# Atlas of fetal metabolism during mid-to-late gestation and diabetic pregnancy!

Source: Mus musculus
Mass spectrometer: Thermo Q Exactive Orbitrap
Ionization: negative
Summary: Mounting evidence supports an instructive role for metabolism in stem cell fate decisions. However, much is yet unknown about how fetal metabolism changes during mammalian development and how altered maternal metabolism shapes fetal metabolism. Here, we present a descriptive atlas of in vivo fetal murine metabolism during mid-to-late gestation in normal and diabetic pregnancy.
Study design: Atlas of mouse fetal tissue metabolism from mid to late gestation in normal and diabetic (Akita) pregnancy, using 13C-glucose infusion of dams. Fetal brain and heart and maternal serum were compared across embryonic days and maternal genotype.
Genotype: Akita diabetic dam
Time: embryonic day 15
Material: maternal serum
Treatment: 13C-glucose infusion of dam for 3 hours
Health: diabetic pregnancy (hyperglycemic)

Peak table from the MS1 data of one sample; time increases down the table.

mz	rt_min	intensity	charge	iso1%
182.9388	0.32	6.0e4	-	-
169.0855	0.49	1.3e4	-	-
184.9340	0.55	4.0e4	-	-
182.8953	0.60	8.4e4	-	-
182.8976	0.66	1.2e5	-	-
184.9712	0.72	1.1e4	-	-
182.9374	0.78	1.2e5	-	-
182.9451	0.78	3.3e4	-	-
166.0309	0.78	3.3e4	-	-
166.0641	0.78	1.2e4	-	-
79.9554	0.89	3.4e4	-	-
166.0454	0.89	2.5e4	-	-
167.0522	0.89	2.5e4	-	-
94.9913	0.89	1.2e4	-	-
182.9255	0.95	1.4e4	-	-
182.9962	1.00	3.8e4	-	-
134.9714	1.00	1.6e4	-	-
182.9357	1.06	1.4e5	-	-
183.0275	1.06	1.3e5	-	-
184.9318	1.06	4.3e4	-	-
185.0257	1.06	4.2e4	-	-
184.9845	1.06	2.5e4	-	-
166.0740	1.06	2.4e4	-	-
173.9561	1.06	2.0e4	-	-
94.9691	1.17	1.6e4	-	-
166.0644	1.17	1.5e4	-	-
182.9829	1.17	1.5e4	-	-
182.9426	1.23	1.6e4	-	-
184.9878	1.34	4.6e4	-	-
326.1460	1.44	4.4e5	-	-
293.1770	1.49	4.9e5	-	-
283.2942	1.49	4.7e5	-	-
367.3564	1.49	4.6e5	-	-
335.1512	1.49	4.6e5	-	-
501.2759	1.49	4.1e5	-	-
681.2928	1.49	3.7e5	-	-
77.5892	1.49	3.4e5	-	-
121.5717	1.49	3.2e5	-	-
546.9388	1.54	4.9e5	-	-
339.3251	1.54	4.3e5	-	-
428.2058	1.54	4.0e5	-	-
280.2939	1.54	4.0e5	-	-
70.8158	1.54	3.9e5	-	-
547.1481	1.58	4.8e5	-	-
281.1924	1.58	3.8e5	-	-
280.2001	1.58	3.8e5	-	-
534.4867	1.58	3.1e5	-	-
871.4644	1.63	5.1e5	-	-
848.5257	1.63	4.8e5	-	-
296.3157	1.63	4.0e5	-	-
412.1747	1.63	3.9e5	-	-
283.3935	1.63	3.6e5	-	-
267.1951	1.63	3.4e5	-	-
356.2427	1.63	3.3e5	-	-
269.1492	1.63	2.9e5	-	-
339.2638	1.67	4.1e5	-	-
283.3099	1.67	3.9e5	-	-
403.1871	1.67	3.8e5	-	-
323.2326	1.67	3.2e5	-	-
298.2735	1.67	3.1e5	-	-
798.5401	1.67	2.9e5	-	-
235.1691	1.67	2.7e5	-	-
485.1288	1.67	2.7e5	-	-
801.5606	1.67	2.7e5	-	-
249.1486	1.67	2.3e5	-	-
332.2346	1.72	4.8e5	-	-
500.2755	1.72	4.5e5	-	-
182.1535	1.72	4.4e5	-	-
323.1852	1.72	3.5e5	-	-
299.1482	1.72	3.0e5	-	-
233.1534	1.72	3.0e5	-	-
393.2845	1.72	2.7e5	-	-
346.2145	1.72	2.6e5	-	-
154.1220	1.72	2.4e5	-	-
240.1594	1.72	2.2e5	-	-
251.1644	1.72	2.1e5	-	-
330.2637	1.77	3.8e5	-	-
167.1061	1.77	3.7e5	-	-
342.2271	1.77	3.5e5	-	-
570.3386	1.77	3.3e5	-	-
340.2113	1.77	3.2e5	-	-
433.2336	1.77	3.2e5	-	-
435.2494	1.77	3.1e5	-	-
199.1326	1.77	3.0e5	-	-
476.2757	1.77	2.7e5	-	-
273.1332	1.77	2.6e5	-	-
165.0393	1.77	2.6e5	-	-
184.1327	1.81	4.7e5	-	-
159.1374	1.81	4.6e5	-	-
198.1121	1.81	4.5e5	-	-
196.1328	1.81	4.1e5	-	-
224.1279	1.81	3.3e5	-	-
182.1171	1.81	3.3e5	-	-
279.1224	1.81	3.1e5	-	-
151.0383	1.81	3.0e5	-	-
309.2057	1.81	3.0e5	-	-
363.2164	1.81	2.8e5	-	-
153.0905	1.81	2.3e5	-	-
119.0484	1.86	4.9e5	-	-
359.1849	1.86	4.4e5	-	-
143.0697	1.86	4.2e5	-	-
217.0162	1.86	4.1e5	-	-
198.1486	1.86	3.8e5	-	-
554.3066	1.86	3.5e5	-	-
375.1798	1.86	3.4e5	-	-
197.1167	1.86	3.2e5	-	-
341.2792	1.86	3.1e5	-	-
389.1954	1.86	2.9e5	-	-
243.1225	1.86	2.8e5	-	-
297.1335	1.86	2.8e5	-	-
253.1068	1.86	2.8e5	-	-
139.0748	1.86	2.1e5	-	-
182.9357	1.86	1.5e5	-	-
169.0854	1.91	4.2e5	-	-
173.1167	1.91	3.8e5	-	-
225.1119	1.91	3.7e5	-	-
343.1897	1.91	3.2e5	-	-
136.0387	1.91	2.5e5	-	-
107.0484	1.91	2.2e5	-	-
229.1068	1.91	1.7e5	-	-
257.1019	1.91	1.7e5	-	-
79.9553	1.91	1.4e5	-	-
378.2397	1.95	4.6e5	-	-
281.1744	1.95	4.5e5	-	-
311.0759	1.95	4.3e5	-	-
227.0911	1.95	3.9e5	-	-
145.1217	1.95	3.8e5	-	-
187.0960	1.95	3.7e5	-	-
145.0853	1.95	3.7e5	-	-
267.1228	1.95	3.4e5	-	-
280.2170	1.95	3.2e5	-	-
175.0960	1.95	3.1e5	-	-
184.0963	1.95	3.1e5	-	-
199.0961	1.95	3.1e5	-	-
267.1591	1.95	3.1e5	-	-
201.1117	1.95	3.1e5	-	-
211.0962	1.95	3.0e5	-	-
257.1382	1.95	2.9e5	-	-
205.1066	1.95	2.6e5	-	-
271.1179	1.95	2.4e5	-	-
215.0909	1.95	2.3e5	-	-
347.2213	1.95	2.3e5	-	-
243.0859	1.95	2.2e5	-	-
179.0698	1.95	2.1e5	-	-
281.1016	1.95	2.0e5	-	-
309.1698	1.95	1.9e5	-	-
297.1692	1.95	1.8e5	-	-
189.1117	1.95	1.8e5	-	-
197.0804	1.95	1.7e5	-	-
167.0697	1.95	1.6e5	-	-
187.0333	1.95	1.6e5	-	-
111.0435	1.95	1.4e5	-	-
237.0756	1.95	1.4e5	-	-
113.0591	2.00	4.8e5	-	-
204.0650	2.00	4.5e5	-	-
338.1359	2.00	4.4e5	-	-
170.0807	2.00	3.8e5	-	-
214.1069	2.00	3.8e5	-	-
214.1434	2.00	3.6e5	-	-
243.1589	2.00	3.2e5	-	-
202.1070	2.00	3.1e5	-	-
255.1589	2.00	3.1e5	-	-
203.0909	2.00	2.8e5	-	-
213.1119	2.00	2.5e5	-	-
258.1334	2.00	2.4e5	-	-
295.1172	2.00	2.0e5	-	-
127.0384	2.00	1.7e5	-	-
171.0647	2.00	1.6e5	-	-
117.0905	2.00	1.5e5	-	-
216.1226	2.05	4.4e5	-	-
215.0005	2.05	3.4e5	-	-
171.0105	2.09	1.8e5	-	-
137.0228	2.09	1.7e5	-	-
165.0541	2.14	3.1e5	-	-
203.0004	2.14	2.2e5	-	-
172.9814	2.14	1.5e5	-	-
207.1223	2.14	1.1e5	-	-
146.0231	2.14	8.5e4	-	-
246.1334	2.14	7.6e4	-	-
233.1534	2.14	6.7e4	-	-
97.0278	2.14	4.7e4	-	-
156.0649	2.19	1.9e5	-	-
93.0326	2.19	1.8e5	-	-
173.9892	2.19	1.5e5	-	-
182.9906	2.19	1.3e5	-	-
161.1167	2.19	9.7e4	-	-
149.0190	2.19	8.4e4	-	-
171.1122	2.19	8.4e4	-	-
103.0748	2.24	3.5e5	-	-
353.0085	2.24	2.5e5	-	-
206.0209	2.24	2.5e5	-	-
172.9668	2.24	1.6e5	-	-
171.0548	2.24	1.2e5	-	-
182.9375	2.24	1.1e5	-	-
172.9960	2.24	9.8e4	-	-
569.2622	2.24	7.6e4	-	-
78.9571	2.24	6.8e4	-	-
222.9998	2.24	5.7e4	-	-
91.0204	2.29	3.6e5	-	-
206.1383	2.29	2.5e5	-	-
